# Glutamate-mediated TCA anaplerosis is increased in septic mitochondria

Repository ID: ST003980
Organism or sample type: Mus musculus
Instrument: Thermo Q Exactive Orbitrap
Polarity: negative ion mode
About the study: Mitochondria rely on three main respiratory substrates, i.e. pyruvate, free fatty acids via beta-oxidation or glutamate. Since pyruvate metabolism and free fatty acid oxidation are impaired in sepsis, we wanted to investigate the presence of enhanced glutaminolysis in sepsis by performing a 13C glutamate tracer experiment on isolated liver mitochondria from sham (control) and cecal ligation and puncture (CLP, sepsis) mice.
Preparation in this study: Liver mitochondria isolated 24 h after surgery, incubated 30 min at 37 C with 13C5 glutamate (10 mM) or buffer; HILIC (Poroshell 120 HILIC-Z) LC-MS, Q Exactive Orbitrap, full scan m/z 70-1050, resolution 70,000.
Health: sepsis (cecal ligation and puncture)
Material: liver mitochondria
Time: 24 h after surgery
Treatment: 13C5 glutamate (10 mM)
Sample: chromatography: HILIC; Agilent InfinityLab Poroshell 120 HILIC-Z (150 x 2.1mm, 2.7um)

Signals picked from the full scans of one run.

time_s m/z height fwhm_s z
785 330.168 2.3e5 11 1
786 326.209 4.1e5 11 1
788 388.174 3.7e5 8 1
788 349.100 8.0e5 10 1
788 113.036 3.1e5 9 -
789 227.104 5.1e6 9 1
789 267.097 4.3e6 11 1
789 130.088 1.7e6 11 1
789 363.116 1.0e6 12 1
789 183.114 4.5e5 10 1
789 527.235 2.4e5 8 1
789 241.120 1.0e6 10 1
790 154.088 6.9e5 121 -
791 119.035 3.1e5 6 -
792 151.063 3.3e5 5 -
793 88.049 2.1e6 48 -
793 261.125 7.6e5 46 1
793 300.136 2.7e5 19 -
794 169.049 1.9e6 43 1
794 159.103 1.8e6 40 -
794 127.015 1.6e6 39 -
794 110.976 1.1e6 51 -
794 176.039 4.7e5 7 -
794 119.035 3.7e5 2 -
794 143.072 2.9e5 241 -
796 119.035 2.5e5 2 -
796 251.052 2.2e5 41 -
801 113.022 6.9e5 109 -
801 228.197 8.3e5 44 -
801 151.063 3.2e5 5 -
801 119.035 3.0e5 5 -
801 246.982 3.0e5 130 -
801 263.013 2.8e5 202 -
801 99.007 2.7e5 120 -
802 181.010 4.8e5 122 -
804 277.087 6.4e5 10 1
806 273.146 1.8e6 9 1
806 145.087 8.4e5 25 -
806 355.149 2.6e5 8 1
806 175.098 2.3e5 51 -
807 151.063 3.5e5 4 -
808 329.087 2.3e5 8 -
808 117.020 3.4e6 5 1
808 307.105 1.3e6 8 -
808 318.114 2.5e5 8 -
808 225.018 2.5e5 5 -
808 360.178 2.2e5 9 -
809 270.104 5.5e5 9 -
809 73.030 5.2e5 197 -
809 119.035 2.8e5 6 -
809 120.030 6.6e5 10 -
809 284.119 4.4e5 8 -
810 709.228 2.4e5 5 -
811 76.040 9.2e5 10 -
811 445.083 4.6e5 6 1
811 117.020 3.7e6 3 -
811 423.101 3.5e6 11 1
812 825.222 4.1e5 11 1
812 687.247 3.7e5 6 1
812 110.976 6.7e5 2 -
813 103.040 5.1e6 3 -
813 75.009 9.4e5 3 -
813 379.110 3.0e5 17 -
815 117.019 2.9e6 2 -
815 417.093 7.6e5 23 -
815 401.107 3.8e5 6 -
815 117.019 3.3e6 9 -
815 122.025 9.6e5 4 -
815 75.009 9.2e5 3 -
815 380.126 2.1e5 6 -
816 261.073 2.9e6 3 -
816 127.015 1.1e6 9 -
816 330.204 2.3e5 13 -
816 110.976 7.5e5 4 -
816 119.035 2.9e5 7 -
817 379.119 7.3e5 13 -
817 379.114 3.9e5 14 -
818 121.033 3.7e6 3 -
818 112.986 1.5e6 12 -
818 401.131 2.1e5 27 -
818 379.124 2.1e6 9 -
818 96.960 1.5e6 44 -
818 122.025 1.2e6 5 -
818 803.240 1.1e6 21 1
818 101.025 7.8e5 10 -
818 357.128 2.4e5 10 -
819 401.107 3.1e5 6 1
819 261.073 3.9e6 8 1
819 307.131 5.1e5 16 -
820 189.566 4.8e5 9 -
820 229.047 3.2e5 13 -
820 381.298 3.2e5 9 -
820 379.332 2.4e5 5 -
821 141.017 2.2e6 2 -
821 376.996 3.4e5 9 -
821 119.035 2.2e5 3 -
822 380.150 4.0e5 12 -
822 246.099 3.2e5 10 -
822 202.109 2.5e5 12 -
822 145.075 2.3e5 12 -
822 783.264 2.1e5 10 -
822 335.147 2.4e6 12 1
822 376.992 2.9e5 4 -
822 277.141 2.7e5 10 -
823 275.126 1.2e6 13 1
823 321.131 1.0e6 17 1
823 94.786 9.9e5 10 -
823 380.152 5.3e5 12 -
823 381.295 3.2e5 9 -
823 759.277 1.1e6 7 1
823 231.136 8.9e5 10 -
823 291.157 8.7e5 10 1
823 361.126 7.2e5 10 1
823 245.151 5.3e5 12 1
823 247.058 5.0e5 13 -
823 401.107 2.5e5 5 -
824 781.259 2.1e6 15 1
824 167.070 6.5e5 5 -
824 289.141 5.4e5 11 1
824 114.056 3.7e5 5 -
824 379.147 2.5e6 13 -
824 379.153 1.2e6 12 -
824 477.105 6.5e5 13 1
825 379.127 2.7e6 2 -
825 202.072 2.2e5 13 -
826 379.125 2.7e6 9 -
826 313.139 2.9e5 21 -
826 275.089 4.1e6 10 1
826 261.073 3.1e6 3 -
826 113.036 3.2e5 12 -
826 357.128 2.9e5 9 -
826 95.025 2.2e5 217 -
827 243.063 1.6e6 9 1
827 94.030 1.1e6 10 -
827 89.025 9.9e5 6 -
827 280.106 4.6e5 13 -
828 266.090 2.5e5 9 -
828 88.049 9.1e5 32 -
829 214.182 3.0e6 11 -
829 499.086 3.8e5 21 1
829 114.056 3.1e5 235 -
830 297.071 3.0e5 8 -
830 119.035 2.6e5 7 -
831 423.101 4.2e6 18 1
831 825.222 4.5e5 9 1
831 283.055 3.3e5 9 -
832 151.063 2.4e5 9 -
833 164.889 2.6e5 24 -
834 445.083 5.5e5 18 -
834 112.986 1.3e6 21 -
835 379.147 3.0e5 11 -
835 190.055 3.0e6 4 1
835 423.163 3.2e5 9 -
837 121.030 1.1e6 151 -
837 127.040 2.3e5 26 -
838 228.197 1.1e6 45 -
839 330.168 2.6e5 9 1
839 819.205 2.2e5 15 1
839 341.110 2.2e5 86 -
840 439.066 1.3e6 11 1
840 421.077 2.4e5 9 1
841 145.087 2.0e6 25 -
841 159.103 1.8e6 82 -
841 189.065 1.8e6 2 2
841 217.004 1.5e6 18 1
841 127.015 1.4e6 130 -
841 89.025 1.3e6 150 -
841 75.009 1.1e6 154 -
841 119.035 3.5e5 15 -
842 142.051 3.5e5 14 -
842 521.069 3.2e5 19 -
842 189.009 2.4e5 16 -
842 399.047 2.3e5 7 -
843 148.044 2.2e5 8 -
844 272.058 3.1e5 8 -
845 96.960 3.4e6 21 -
845 99.009 3.1e5 264 -
845 227.091 2.5e5 27 -
846 131.035 6.4e5 28 1
846 139.007 3.7e5 11 -
846 151.063 3.0e5 16 -
847 432.060 4.9e5 11 1
847 473.165 2.8e5 11 1
847 344.183 5.0e5 11 1
847 437.188 3.2e5 17 -
848 433.057 1.0e6 14 -
849 133.014 5.4e6 6 -
849 223.021 1.6e6 192 -
849 185.044 8.7e5 182 -
849 142.020 8.5e5 206 -
849 169.049 5.8e5 59 1
849 119.035 2.5e5 5 -
850 181.010 5.6e5 168 -
851 136.025 2.5e5 9 -
851 137.028 4.7e6 7 -
851 119.017 3.0e5 8 -
853 115.004 4.4e5 11 -
856 129.020 1.5e6 10 1
856 85.030 5.8e5 10 -
857 152.047 6.9e5 10 -
